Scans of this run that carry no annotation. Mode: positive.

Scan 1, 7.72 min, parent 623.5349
220.210 199, 228.236 157, 254.239 185, 273.219 145, 278.245 151, 305.257 176, 305.296 308, 323.264 245, 324.256 145, 333.301 151, 339.297 168, 341.178 187, 341.281 149, 349.281 423, 350.274 298, 351.300 727, 352.283 809, 353.297 249, 355.292 182, 365.308 155, 369.308 1000, 370.311 342, 371.297 260, 371.324 602, 385.307 145, 386.281 151, 398.259 231, 404.308 155, 450.232 143, 452.213 172, 508.462 164, 516.349 149, 540.019 164, 621.113 145, 622.024 847, 623.539 205

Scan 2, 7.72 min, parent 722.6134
210.189 43, 227.178 34, 236.146 51, 313.261 38, 385.321 70, 396.321 37, 396.340 47, 398.270 43, 399.267 35, 402.094 42, 405.303 56, 408.349 68, 412.339 39, 413.349 1000, 414.350 229, 414.422 49, 415.363 73, 416.387 36, 428.323 43, 433.265 43, 439.789 46, 457.663 42, 476.355 54, 549.454 39, 551.516 49, 552.509 40, 564.517 43, 581.809 35, 584.518 55, 595.196 42, 623.140 41, 670.675 44, 681.954 41, 685.520 124, 720.465 41, 722.609 87

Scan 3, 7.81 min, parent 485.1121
207.029 112, 209.025 156, 223.060 87, 224.063 56, 225.047 165, 226.045 242, 227.039 353, 228.025 90, 230.002 73, 231.002 77, 242.032 52, 266.909 56, 267.012 86, 268.011 45, 268.999 56, 269.027 48, 280.076 48, 282.048 53, 283.051 241, 284.048 64, 284.126 48, 285.023 46, 286.022 104, 287.010 125, 297.083 52, 299.062 141, 300.058 62, 301.060 269, 302.065 66, 355.078 57, 357.067 44, 359.061 75, 404.304 50, 405.258 52, 443.266 48, 485.114 1000

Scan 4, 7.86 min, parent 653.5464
237.232 226, 266.255 238, 303.235 193, 311.269 340, 321.252 265, 321.300 212, 333.291 198, 335.276 461, 339.262 316, 339.302 335, 340.285 232, 349.288 240, 351.303 1000, 352.303 459, 353.284 478, 354.261 296, 357.272 755, 358.274 207, 367.295 224, 368.286 221, 369.307 916, 370.305 218, 371.289 843, 372.297 406, 385.303 910, 386.266 210, 386.302 346, 387.319 215, 389.305 411, 397.337 291, 399.320 171, 418.334 230, 618.526 199, 636.520 182, 651.562 375, 653.546 807

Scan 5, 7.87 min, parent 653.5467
173.093 149, 221.186 216, 225.184 126, 237.219 278, 254.253 142, 271.240 149, 320.290 145, 321.280 124, 326.293 172, 331.274 123, 333.282 323, 335.277 170, 349.284 166, 350.288 151, 351.299 356, 352.302 238, 354.266 223, 357.274 438, 358.273 161, 369.311 747, 371.284 728, 372.285 271, 375.300 178, 383.334 124, 385.305 643, 386.305 180, 389.302 546, 397.339 341, 399.323 147, 403.317 341, 404.317 166, 417.333 182, 636.518 169, 638.545 125, 651.562 384, 653.552 1000

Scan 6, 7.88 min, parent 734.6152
189.017 43, 205.189 44, 259.198 47, 263.101 42, 265.248 56, 274.231 48, 299.059 39, 309.285 49, 366.306 63, 386.308 43, 394.280 49, 397.319 64, 398.308 38, 399.335 124, 400.345 45, 411.334 378, 412.331 74, 412.357 55, 413.346 273, 414.344 51, 416.261 52, 425.350 1000, 426.350 420, 427.195 43, 427.363 130, 439.377 54, 440.362 58, 467.285 42, 492.368 39, 496.399 63, 575.498 136, 696.535 47, 697.506 73, 698.509 91, 699.535 44, 734.610 199

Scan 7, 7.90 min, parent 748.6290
396.324 43, 411.333 116, 413.348 1000, 414.351 186, 422.343 32, 425.348 146, 439.366 344, 440.368 70, 711.523 202, 712.523 90, 748.627 100

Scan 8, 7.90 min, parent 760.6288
184.072 524, 185.079 46, 195.016 32, 411.336 55, 413.351 39, 425.348 1000, 426.353 217, 427.364 104, 439.361 171, 453.385 51, 760.633 107

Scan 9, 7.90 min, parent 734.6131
184.077 37, 195.002 41, 209.114 39, 239.230 39, 282.276 34, 337.282 46, 364.731 51, 367.304 30, 379.031 31, 393.182 49, 399.334 77, 408.319 52, 411.332 135, 412.335 118, 413.348 567, 413.450 32, 414.350 63, 425.271 32, 425.348 1000, 426.350 291, 433.001 40, 439.363 80, 459.238 33, 478.224 58, 575.518 54, 595.021 43, 597.499 34, 635.248 37, 645.055 31, 678.392 38, 696.540 34, 697.505 161, 698.527 36, 734.619 125

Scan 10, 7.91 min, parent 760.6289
184.073 336, 185.073 53, 411.334 71, 413.345 65, 425.348 1000, 426.348 210, 427.349 54, 439.365 108, 440.366 49, 453.380 32, 760.628 95

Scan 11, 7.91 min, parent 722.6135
283.097 35, 325.288 31, 327.289 71, 336.252 38, 337.315 41, 383.696 60, 395.340 43, 395.426 39, 396.320 34, 407.287 40, 413.348 1000, 414.349 263, 423.023 31, 424.978 50, 450.196 40, 457.286 36, 501.090 34, 502.121 30, 525.239 34, 549.484 117, 551.502 156, 556.275 42, 561.483 75, 577.507 36, 591.026 30, 619.007 34, 664.547 54, 685.514 153, 686.505 58

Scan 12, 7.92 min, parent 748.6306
411.333 136, 413.349 1000, 414.349 221, 425.351 153, 426.359 59, 439.365 260, 440.366 128, 711.524 170, 712.532 99, 713.531 38, 748.630 183

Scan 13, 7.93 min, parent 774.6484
209.077 40, 322.292 32, 333.153 32, 422.346 37, 425.348 57, 439.365 1000, 439.447 31, 440.363 266, 499.934 37, 593.518 37, 693.983 89, 713.535 43, 737.451 31, 754.930 31, 774.649 198

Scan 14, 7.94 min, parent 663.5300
211.207 50, 225.222 43, 235.201 90, 240.234 36, 252.241 47, 253.140 34, 261.257 36, 265.248 87, 270.235 39, 288.256 48, 313.269 34, 321.296 44, 322.272 49, 326.270 38, 331.276 62, 334.309 54, 335.270 39, 339.300 319, 349.281 343, 350.271 107, 367.297 258, 368.280 193, 385.303 1000, 386.289 157, 393.313 58, 397.343 102, 399.330 53, 403.314 478, 405.778 37, 523.473 150, 524.471 45, 631.548 99, 646.496 36, 649.548 131, 650.536 65, 663.533 167

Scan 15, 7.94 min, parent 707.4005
184.070 97, 215.140 73, 223.062 161, 225.041 60, 300.053 67, 302.043 59, 327.293 62, 355.067 94, 357.047 111, 360.033 123, 375.308 68, 401.988 60, 415.055 140, 416.026 83, 417.035 101, 419.004 118, 425.342 72, 427.317 66, 447.227 58, 489.063 72, 490.059 72, 515.409 68, 521.291 62, 521.422 62, 521.462 72, 563.502 64, 564.522 110, 589.482 60, 608.561 79, 669.518 78, 690.600 61, 692.668 59, 699.005 61, 704.550 66, 705.108 60, 707.395 1000

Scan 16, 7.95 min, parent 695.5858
180.024 130, 184.074 132, 261.221 109, 287.198 103, 314.270 97, 334.304 128, 335.313 110, 365.324 178, 366.340 107, 368.313 103, 375.294 411, 376.287 270, 383.342 101, 393.317 239, 394.291 324, 397.341 342, 398.343 140, 411.322 1000, 412.319 464, 415.041 102, 419.323 105, 429.332 810, 430.354 145, 431.334 103, 437.343 119, 524.477 214, 536.462 103, 539.329 98, 550.485 236, 551.496 842, 552.495 118, 626.340 101, 641.481 115, 675.560 171, 693.380 116, 693.573 893

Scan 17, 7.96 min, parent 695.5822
238.243 77, 251.235 90, 256.263 92, 265.254 68, 324.287 87, 335.316 129, 337.201 69, 337.298 80, 347.301 122, 365.320 87, 375.298 385, 376.289 171, 377.313 142, 393.304 329, 394.323 238, 395.312 132, 397.354 179, 397.486 83, 398.346 108, 411.319 1000, 411.361 112, 412.331 143, 419.324 147, 420.330 75, 423.354 145, 425.259 97, 429.332 588, 430.337 193, 523.468 83, 550.487 248, 551.492 435, 553.427 69, 597.486 78, 655.478 95, 676.605 125, 693.579 799

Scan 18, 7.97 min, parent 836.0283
256.957 366, 290.083 283, 313.259 502, 318.154 249, 319.262 385, 356.296 507, 367.278 493, 413.340 429, 423.298 278, 519.164 302, 537.494 312, 575.504 1000, 576.504 346, 598.576 312, 615.277 380, 636.365 468, 644.335 444, 676.952 346, 689.536 527, 698.513 302, 705.511 356, 712.533 346, 719.370 322, 722.464 346, 724.453 351, 743.485 288, 744.492 337, 745.333 380, 745.611 346, 780.533 424, 797.403 770, 802.448 288, 803.419 390, 803.456 337, 807.996 361, 808.041 342

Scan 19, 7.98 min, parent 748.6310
394.318 32, 411.333 115, 412.341 31, 413.346 1000, 414.353 196, 425.350 233, 439.363 428, 440.364 146, 711.531 162, 712.531 63, 748.622 103

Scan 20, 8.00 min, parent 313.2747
181.015 47, 190.153 37, 190.999 50, 207.033 128, 208.031 54, 209.010 135, 225.045 385, 226.040 102, 227.026 144, 228.025 40, 229.004 154, 230.006 31, 231.001 53, 248.987 264, 250.001 84, 265.023 298, 266.022 83, 267.002 423, 268.001 252, 268.998 79, 269.977 46, 281.052 233, 281.104 55, 283.030 1000, 284.028 271, 285.029 74, 285.913 50, 286.034 52, 299.061 600, 299.159 71, 300.064 140, 301.057 181, 311.184 89

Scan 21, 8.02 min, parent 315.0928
180.149 35, 207.031 265, 211.005 61, 225.043 520, 226.044 107, 227.026 123, 228.021 42, 229.002 37, 229.029 31, 248.990 247, 249.986 81, 250.983 72, 252.968 50, 265.021 372, 266.020 192, 266.999 524, 267.997 155, 268.997 104, 281.051 343, 282.053 136, 283.030 1000, 283.113 37, 284.031 204, 285.026 224, 299.061 775, 300.065 281, 301.055 43

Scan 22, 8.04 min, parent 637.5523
235.218 176, 239.236 174, 265.256 170, 305.272 155, 331.276 186, 334.317 188, 337.277 350, 338.284 444, 339.303 307, 349.290 556, 351.301 405, 352.168 190, 352.298 151, 355.309 509, 355.800 153, 356.285 250, 367.293 714, 368.275 685, 369.307 681, 370.292 159, 370.321 161, 373.317 247, 385.304 1000, 387.324 274, 398.343 180, 403.321 810, 409.089 168, 419.223 186, 481.437 145, 569.530 145, 577.518 229, 617.586 149, 620.543 157, 624.518 161, 635.123 295, 637.548 415

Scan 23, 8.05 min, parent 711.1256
198.976 40, 223.062 63, 224.064 78, 226.044 34, 227.041 30, 229.031 29, 313.269 31, 342.015 30, 343.010 45, 344.987 34, 356.066 86, 357.071 48, 359.031 97, 360.301 38, 361.030 34, 379.342 31, 389.334 38, 402.978 29, 415.047 39, 416.039 31, 417.035 40, 419.987 43, 441.259 29, 549.497 116, 550.487 81, 569.446 34, 571.471 117, 572.487 54, 576.562 29, 651.087 28, 653.594 34, 657.505 37, 669.458 34, 670.452 67, 709.572 52, 711.128 1000

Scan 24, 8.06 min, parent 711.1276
223.070 42, 224.064 25, 225.065 25, 285.002 25, 286.014 39, 299.063 27, 314.263 25, 343.014 52, 345.977 48, 346.977 36, 355.070 88, 359.032 40, 360.028 43, 361.027 102, 362.029 29, 416.032 68, 417.033 52, 418.036 94, 428.248 26, 492.070 42, 549.485 99, 550.487 74, 571.473 194, 572.475 79, 573.479 45, 575.502 29, 590.479 27, 591.495 51, 669.443 93, 670.450 30, 692.654 30, 708.491 25, 708.601 27, 709.547 28, 709.593 40, 711.128 1000

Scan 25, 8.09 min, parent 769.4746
184.079 244, 208.147 86, 212.094 107, 238.214 114, 257.159 111, 300.157 133, 355.085 106, 400.985 158, 402.294 138, 425.334 90, 439.365 500, 449.266 119, 459.204 95, 467.350 137, 480.234 97, 485.235 160, 485.355 94, 489.475 85, 494.290 107, 536.962 89, 560.659 105, 565.506 106, 599.501 99, 612.123 107, 668.494 85, 675.492 85, 685.423 102, 686.417 90, 700.020 86, 711.528 1000, 712.525 404, 712.560 290, 753.595 215, 765.430 117, 767.622 247, 767.762 110

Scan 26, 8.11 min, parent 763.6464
175.120 36, 184.073 92, 366.305 51, 379.342 33, 408.324 78, 413.347 230, 414.342 41, 425.347 1000, 426.295 34, 426.350 613, 427.361 104, 428.362 45, 439.366 330, 440.365 147, 455.286 36, 462.110 35, 548.281 32, 615.307 31, 660.579 37, 685.425 31, 725.544 32, 728.451 52, 741.165 37, 760.521 90, 760.650 59, 761.479 32, 761.603 36, 761.646 86

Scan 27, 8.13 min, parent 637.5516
206.198 57, 235.206 88, 239.238 97, 283.053 71, 287.006 66, 304.271 72, 319.275 87, 333.293 92, 337.283 130, 339.275 54, 339.305 164, 349.284 161, 350.269 66, 351.298 194, 352.308 193, 354.254 58, 355.299 183, 356.304 59, 367.294 147, 368.280 201, 369.310 111, 370.311 65, 371.327 114, 383.328 79, 385.307 683, 386.290 108, 387.319 56, 393.315 76, 397.357 56, 403.317 347, 411.356 59, 417.345 62, 559.230 56, 623.530 73, 635.132 1000, 637.553 109

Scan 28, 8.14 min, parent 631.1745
209.018 38, 210.008 79, 223.065 311, 224.068 38, 225.043 117, 226.043 151, 227.034 36, 255.138 37, 264.117 48, 266.998 114, 281.050 247, 282.056 83, 283.024 75, 285.010 229, 299.062 1000, 300.061 186, 301.060 147, 303.024 59, 334.290 35, 341.015 77, 342.012 37, 342.039 37, 347.993 44, 355.070 951, 356.067 236, 357.062 172, 359.032 294, 360.033 34, 361.021 71, 371.106 44, 373.102 61, 374.081 49, 375.291 42, 400.327 37, 421.161 37, 429.087 127

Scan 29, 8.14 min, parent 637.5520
224.234 100, 235.204 167, 239.239 249, 252.234 112, 303.057 131, 309.290 97, 321.286 147, 331.233 99, 331.278 116, 333.286 108, 337.283 471, 338.277 263, 339.274 119, 339.300 244, 349.286 266, 350.270 233, 352.290 105, 353.285 129, 355.297 274, 356.302 153, 367.294 262, 368.278 434, 370.305 119, 371.326 445, 373.309 167, 385.306 1000, 386.284 169, 393.310 152, 397.341 238, 403.315 439, 490.450 100, 588.233 121, 605.518 252, 623.540 188, 635.127 916, 637.548 220

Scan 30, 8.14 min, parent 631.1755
204.842 62, 206.115 67, 208.202 59, 223.065 520, 224.062 123, 225.046 208, 247.014 84, 266.997 140, 281.048 124, 282.056 65, 285.007 207, 286.009 110, 286.999 65, 288.005 77, 299.062 981, 300.062 289, 301.064 150, 324.087 70, 336.049 63, 341.299 60, 342.011 66, 343.017 142, 355.071 1000, 356.070 418, 357.068 167, 358.071 83, 359.031 71, 359.055 66, 360.030 169, 373.078 137, 404.206 74, 412.096 85, 429.092 128, 430.094 71, 455.270 65, 485.330 67

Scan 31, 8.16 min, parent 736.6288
251.232 68, 297.042 72, 302.220 113, 368.313 50, 397.331 82, 410.961 62, 413.349 1000, 413.489 52, 414.353 261, 425.355 127, 426.352 78, 427.365 62, 448.207 87, 480.273 51, 481.223 52, 483.424 64, 492.247 52, 493.297 52, 508.130 62, 522.427 53, 549.512 58, 565.519 79, 575.490 61, 575.523 60, 576.512 78, 595.432 54, 597.478 175, 618.314 57, 695.478 107, 695.527 72, 697.527 54, 702.461 66, 732.570 50, 733.517 70, 734.469 294, 736.635 105

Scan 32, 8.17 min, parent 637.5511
194.153 160, 223.214 226, 224.247 125, 238.201 142, 238.889 168, 248.171 113, 252.236 209, 288.245 151, 319.277 206, 323.265 125, 324.256 122, 333.284 184, 338.271 299, 339.312 170, 349.286 454, 351.299 240, 352.282 645, 353.286 229, 355.293 461, 367.298 658, 368.285 222, 369.313 276, 371.329 155, 383.323 228, 385.217 154, 385.304 791, 386.293 281, 397.339 216, 403.321 1000, 469.867 135, 523.258 144, 605.547 129, 620.541 113, 624.508 276, 635.127 129, 637.554 241

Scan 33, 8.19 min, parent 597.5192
207.031 162, 208.033 160, 213.110 129, 221.086 112, 223.058 328, 224.064 143, 225.045 331, 229.018 128, 251.239 122, 252.284 103, 257.245 141, 281.054 472, 285.021 453, 292.209 102, 297.095 140, 299.062 1000, 300.067 288, 301.066 135, 313.270 167, 323.264 126, 324.253 216, 326.289 136, 334.296 117, 343.289 114, 351.301 233, 352.249 135, 352.283 360, 355.068 350, 355.113 121, 356.068 178, 357.064 140, 369.308 202, 387.346 150, 563.487 116, 595.377 110, 595.515 183

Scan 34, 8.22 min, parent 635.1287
223.067 58, 226.049 50, 263.241 50, 264.208 55, 266.989 49, 269.008 73, 272.972 47, 283.052 62, 286.015 97, 287.011 114, 292.263 48, 299.059 59, 300.061 69, 301.056 121, 303.031 75, 305.321 76, 319.275 85, 324.240 46, 337.284 176, 338.278 67, 351.297 122, 352.291 126, 355.066 87, 355.291 84, 356.081 139, 357.069 452, 361.032 61, 363.305 52, 364.164 56, 378.301 53, 387.313 72, 397.335 66, 424.344 47, 632.465 75, 633.516 84, 635.126 1000

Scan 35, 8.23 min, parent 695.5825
233.228 65, 265.252 106, 294.278 73, 301.261 102, 333.122 64, 348.308 96, 349.292 100, 365.315 254, 375.304 517, 376.301 132, 377.291 115, 393.313 394, 394.310 211, 394.376 64, 395.304 117, 397.342 164, 401.291 90, 409.258 64, 411.321 1000, 412.325 470, 413.313 163, 414.292 73, 419.321 135, 429.332 522, 429.463 63, 430.334 151, 524.479 67, 550.489 178, 551.492 663, 552.497 231, 658.556 135, 676.569 69, 677.540 63, 693.504 63, 693.580 807, 695.573 323

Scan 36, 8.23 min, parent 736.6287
165.018 68, 185.989 61, 257.043 84, 265.055 70, 271.184 94, 275.286 74, 286.203 60, 314.244 76, 339.241 68, 396.319 252, 411.365 63, 413.199 75, 413.348 1000, 414.220 66, 414.358 263, 415.314 98, 415.349 59, 423.103 58, 427.222 78, 427.368 104, 428.367 178, 484.235 59, 492.243 68, 537.392 58, 549.503 70, 566.511 63, 575.505 193, 593.543 63, 597.484 229, 598.481 88, 599.507 68, 695.455 169, 717.727 64, 733.604 69, 734.471 408, 736.635 75

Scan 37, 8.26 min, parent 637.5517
217.194 129, 237.221 189, 239.242 225, 270.237 132, 304.266 238, 319.272 256, 323.268 195, 333.313 141, 337.292 317, 338.269 181, 339.301 555, 349.287 373, 350.278 327, 351.302 627, 352.287 294, 355.291 388, 367.300 345, 368.275 320, 369.310 360, 370.311 219, 371.329 191, 383.326 281, 384.327 239, 385.306 1000, 386.196 131, 386.294 269, 387.324 357, 393.307 140, 395.329 122, 397.346 138, 403.316 493, 487.365 129, 490.471 140, 605.562 141, 634.551 204, 637.555 239

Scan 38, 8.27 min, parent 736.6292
213.019 62, 299.197 61, 354.303 57, 385.188 74, 397.317 60, 400.336 60, 411.334 100, 411.387 55, 413.347 1000, 413.397 79, 414.353 255, 415.340 72, 415.366 78, 425.349 62, 427.226 93, 427.363 101, 428.364 96, 456.300 66, 461.271 55, 508.805 102, 551.506 106, 563.497 63, 565.519 104, 566.517 80, 575.377 60, 575.495 325, 576.513 82, 597.486 396, 599.440 60, 679.306 74, 695.464 74, 699.523 91, 733.502 89, 734.470 476, 734.595 69, 736.623 204

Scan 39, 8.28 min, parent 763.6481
184.073 165, 185.079 70, 212.084 50, 250.198 52, 279.234 59, 297.114 65, 299.186 68, 307.060 61, 323.298 70, 341.180 53, 351.300 53, 376.338 62, 411.324 92, 413.345 173, 418.016 52, 423.362 59, 425.347 1000, 426.355 358, 427.357 127, 428.357 60, 429.164 61, 439.362 585, 440.371 170, 441.377 106, 453.378 125, 454.383 84, 456.312 79, 474.212 52, 549.473 61, 606.883 55, 612.005 59, 725.539 85, 726.555 94, 760.492 199, 761.629 92, 763.650 62

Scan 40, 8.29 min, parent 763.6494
184.071 173, 185.083 87, 186.075 75, 194.999 102, 313.078 99, 332.297 91, 367.215 68, 371.078 71, 380.292 85, 394.237 86, 401.291 115, 411.337 69, 413.352 298, 415.359 76, 418.234 76, 425.351 1000, 426.350 272, 427.362 289, 428.371 179, 439.361 840, 440.362 185, 441.365 92, 453.378 114, 508.268 99, 533.229 70, 561.511 118, 576.525 90, 641.487 106, 685.397 132, 725.537 221, 759.588 71, 759.626 75, 760.484 195, 761.487 123, 761.639 100, 763.657 247

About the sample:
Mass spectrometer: maXis
This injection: run type: blank; method: C18 reversed phase, ESI, maXis Q-TOF
Project: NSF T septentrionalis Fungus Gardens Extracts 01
